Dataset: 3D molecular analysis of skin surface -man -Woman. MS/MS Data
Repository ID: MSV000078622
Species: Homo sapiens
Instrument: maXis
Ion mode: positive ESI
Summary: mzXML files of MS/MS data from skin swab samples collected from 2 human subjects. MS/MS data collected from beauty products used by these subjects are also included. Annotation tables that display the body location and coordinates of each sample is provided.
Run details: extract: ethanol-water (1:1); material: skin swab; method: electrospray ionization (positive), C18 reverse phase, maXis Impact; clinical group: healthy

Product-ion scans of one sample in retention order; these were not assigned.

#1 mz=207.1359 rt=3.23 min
peak,ProductMz,Abundance
1,91.0526,0.603
2,134.9944,0.717
3,140.9889,0.754
4,143.0049,0.792
5,172.0704,0.868
6,174.0368,0.754
7,175.0386,1.000
8,207.1354,0.736

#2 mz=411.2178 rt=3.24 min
peak,ProductMz,Abundance
1,154.1954,0.428
2,213.1249,0.389
3,228.9901,0.333
4,241.1437,0.373
5,258.1325,0.444
6,260.1447,0.333
7,278.1622,0.397
8,409.1823,1.000
9,409.4251,0.349
10,411.2191,0.341

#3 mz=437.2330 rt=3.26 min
peak,ProductMz,Abundance
1,116.0210,0.238
2,147.0026,0.212
3,149.0148,0.208
4,166.9783,0.182
5,201.9716,0.195
6,316.0973,0.199
7,412.6736,0.195
8,420.1183,0.264
9,435.6808,0.203
10,437.2357,1.000

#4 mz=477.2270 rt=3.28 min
peak,ProductMz,Abundance
1,148.0543,0.079
2,193.0850,0.081
3,212.0976,0.089
4,266.1080,0.083
5,286.1174,0.091
6,355.1893,0.099
7,365.1995,0.089
8,397.6545,0.092
9,475.2815,0.108
10,477.2273,1.000

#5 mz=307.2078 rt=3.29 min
peak,ProductMz,Abundance
1,121.0086,0.351
2,155.0221,0.276
3,159.0477,0.259
4,262.8097,0.362
5,269.0578,0.253
6,286.1241,0.270
7,289.2006,1.000
8,290.0429,0.276
9,290.2026,0.259
10,298.0875,0.328

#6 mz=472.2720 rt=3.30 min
peak,ProductMz,Abundance
1,109.0291,0.280
2,179.0188,0.269
3,196.1029,0.290
4,296.9510,0.328
5,425.9887,0.371
6,455.2466,1.000
7,456.2483,0.376
8,462.7523,0.290
9,470.2496,0.441
10,472.2710,0.597

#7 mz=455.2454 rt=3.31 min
peak,ProductMz,Abundance
1,173.0770,0.238
2,177.1039,0.215
3,181.0468,0.248
4,221.1283,0.220
5,232.1029,0.220
6,239.1111,0.238
7,305.1581,0.210
8,417.9628,0.252
9,453.1560,0.248
10,455.2427,1.000

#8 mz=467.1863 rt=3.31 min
peak,ProductMz,Abundance
1,122.0378,0.349
2,187.9776,0.322
3,211.1160,0.343
4,226.0778,0.336
5,267.1641,0.349
6,274.1583,0.349
7,367.2408,0.336
8,415.7115,0.363
9,465.1605,0.370
10,467.1836,1.000

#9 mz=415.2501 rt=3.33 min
peak,ProductMz,Abundance
1,119.1308,0.127
2,133.0875,0.268
3,154.9475,0.127
4,187.0589,0.122
5,221.1450,0.202
6,237.0900,0.137
7,255.2113,0.161
8,281.9440,0.124
9,334.8424,0.141
10,415.2543,1.000

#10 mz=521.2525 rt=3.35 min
peak,ProductMz,Abundance
1,149.0656,0.093
2,160.0605,0.104
3,219.1001,0.138
4,225.0820,0.116
5,238.0777,0.093
6,283.1550,0.138
7,487.1183,0.109
8,503.3083,0.152
9,519.1493,0.121
10,521.2549,1.000

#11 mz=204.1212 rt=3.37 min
peak,ProductMz,Abundance
1,133.1091,0.145
2,134.1168,0.126
3,145.0997,0.104
4,150.1026,0.112
5,158.1167,1.000
6,159.1189,0.208
7,163.0457,0.123
8,180.9839,0.101
9,187.0833,0.126
10,191.1231,0.126

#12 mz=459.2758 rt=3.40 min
peak,ProductMz,Abundance
1,133.0832,0.576
2,134.0870,0.288
3,167.1196,0.283
4,177.1096,0.505
5,187.1488,0.323
6,215.0702,0.278
7,234.7605,0.288
8,371.2373,0.298
9,415.2543,0.308
10,459.2799,1.000

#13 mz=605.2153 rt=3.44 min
peak,ProductMz,Abundance
1,250.1367,0.094
2,281.0792,0.110
3,405.2029,0.091
4,587.3344,0.237
5,589.3287,0.100
6,600.8365,0.094
7,602.2131,0.135
8,602.5258,0.091
9,603.1994,0.182
10,605.2153,1.000

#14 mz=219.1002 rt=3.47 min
peak,ProductMz,Abundance
1,97.8645,0.250
2,119.0809,0.317
3,123.0777,0.348
4,146.0652,0.256
5,157.0707,0.342
6,171.0770,0.262
7,174.0702,0.671
8,202.1072,0.305
9,217.1646,0.329
10,219.1007,1.000

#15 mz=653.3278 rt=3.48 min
peak,ProductMz,Abundance
1,189.0980,0.134
2,233.0741,0.120
3,271.1084,0.113
4,395.7472,0.132
5,544.4645,0.146
6,550.5189,0.118
7,570.2175,0.113
8,620.3764,0.118
9,635.3834,0.412
10,653.3340,1.000

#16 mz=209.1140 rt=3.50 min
peak,ProductMz,Abundance
1,139.1091,0.190
2,149.0533,0.209
3,149.0973,0.209
4,167.1479,0.163
5,182.0836,0.433
6,188.0839,0.221
7,193.1199,0.319
8,200.0944,0.175
9,207.1311,0.304
10,209.1155,1.000

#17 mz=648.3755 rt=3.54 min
peak,ProductMz,Abundance
1,155.0722,0.206
2,181.0529,0.330
3,337.0976,0.285
4,343.9475,0.217
5,395.0985,0.210
6,437.2361,0.217
7,631.3517,0.652
8,632.3543,0.599
9,646.3835,0.558
10,648.3751,1.000

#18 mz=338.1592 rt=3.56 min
peak,ProductMz,Abundance
1,133.0882,0.063
2,197.1104,0.077
3,241.1445,0.082
4,261.1311,0.069
5,323.1815,0.068
6,327.1684,0.065
7,327.6711,0.139
8,329.1874,0.078
9,335.6527,0.082
10,338.1605,1.000

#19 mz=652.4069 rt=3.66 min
peak,ProductMz,Abundance
1,131.0664,0.673
2,175.1042,0.567
3,249.0391,0.558
4,267.0661,0.548
5,447.1925,0.606
6,633.3588,0.981
7,635.3818,0.789
8,644.3552,1.000
9,644.8561,0.625
10,652.4061,0.615

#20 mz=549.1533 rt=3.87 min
peak,ProductMz,Abundance
1,155.0640,0.057
2,173.1240,0.051
3,206.0338,0.050
4,250.0642,0.055
5,412.1517,0.057
6,531.3210,0.090
7,545.8028,0.053
8,547.2855,0.055
9,547.6411,0.064
10,549.1589,1.000

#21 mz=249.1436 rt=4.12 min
peak,ProductMz,Abundance
1,87.0596,0.094
2,115.1095,0.099
3,117.0696,0.077
4,125.0420,0.096
5,173.0771,0.092
6,216.1137,0.099
7,225.0197,0.083
8,229.1182,0.086
9,231.1003,0.079
10,249.1465,1.000

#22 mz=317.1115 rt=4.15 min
peak,ProductMz,Abundance
1,103.0570,0.420
2,149.0585,0.884
3,155.1113,0.681
4,215.1044,0.529
5,237.2282,0.406
6,267.2324,0.507
7,285.2056,0.674
8,299.1546,0.391
9,315.1733,0.623
10,317.1138,1.000

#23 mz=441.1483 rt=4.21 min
peak,ProductMz,Abundance
1,124.0779,0.221
2,220.0966,0.204
3,266.2214,0.194
4,315.0753,0.194
5,367.1874,0.187
6,389.1940,0.190
7,390.2234,0.190
8,406.1452,0.183
9,439.2472,0.294
10,441.1509,1.000

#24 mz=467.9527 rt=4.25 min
peak,ProductMz,Abundance
1,133.0955,0.442
2,221.1384,1.000
3,265.1560,0.558
4,276.1591,0.442
5,287.1787,0.471
6,302.1700,0.464
7,346.1990,0.456
8,449.2524,0.456
9,465.2430,0.840
10,466.2425,0.442

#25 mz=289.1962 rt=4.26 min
peak,ProductMz,Abundance
1,114.9522,0.475
2,119.0010,0.331
3,121.0146,1.000
4,137.0090,0.681
5,171.0121,0.444
6,204.0900,0.381
7,205.1065,0.519
8,224.1307,0.331
9,253.1031,0.331
10,287.1516,0.337

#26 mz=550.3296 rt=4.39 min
peak,ProductMz,Abundance
1,213.1307,0.862
2,243.1517,0.816
3,276.1524,0.578
4,287.1921,0.560
5,375.2404,0.596
6,522.4139,0.596
7,531.2458,0.761
8,547.2658,0.596
9,548.3317,0.688
10,548.6639,1.000

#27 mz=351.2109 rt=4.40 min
peak,ProductMz,Abundance
1,111.0858,0.070
2,200.1006,0.073
3,203.0621,0.070
4,238.9481,0.071
5,243.1228,0.072
6,245.1037,0.082
7,307.2216,0.111
8,334.2155,0.068
9,349.1953,0.202
10,351.2137,1.000

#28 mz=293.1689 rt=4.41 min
peak,ProductMz,Abundance
1,101.0584,0.316
2,107.0513,0.300
3,123.0128,0.295
4,154.9997,0.389
5,165.1367,0.290
6,193.0960,0.295
7,220.0937,0.316
8,268.0954,0.279
9,291.1560,0.453
10,293.1702,1.000

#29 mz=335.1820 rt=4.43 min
peak,ProductMz,Abundance
1,97.0648,0.144
2,137.0581,0.132
3,175.0755,0.127
4,213.1047,0.134
5,246.1175,0.125
6,255.1589,0.134
7,325.6521,0.146
8,333.1709,0.356
9,333.2030,0.160
10,335.1834,1.000

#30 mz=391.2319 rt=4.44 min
peak,ProductMz,Abundance
1,132.0437,0.333
2,133.0267,0.333
3,143.1072,0.328
4,203.1265,0.724
5,257.1708,0.333
6,264.1406,0.316
7,299.6840,0.379
8,373.2206,0.356
9,389.1956,1.000
10,389.2295,0.414
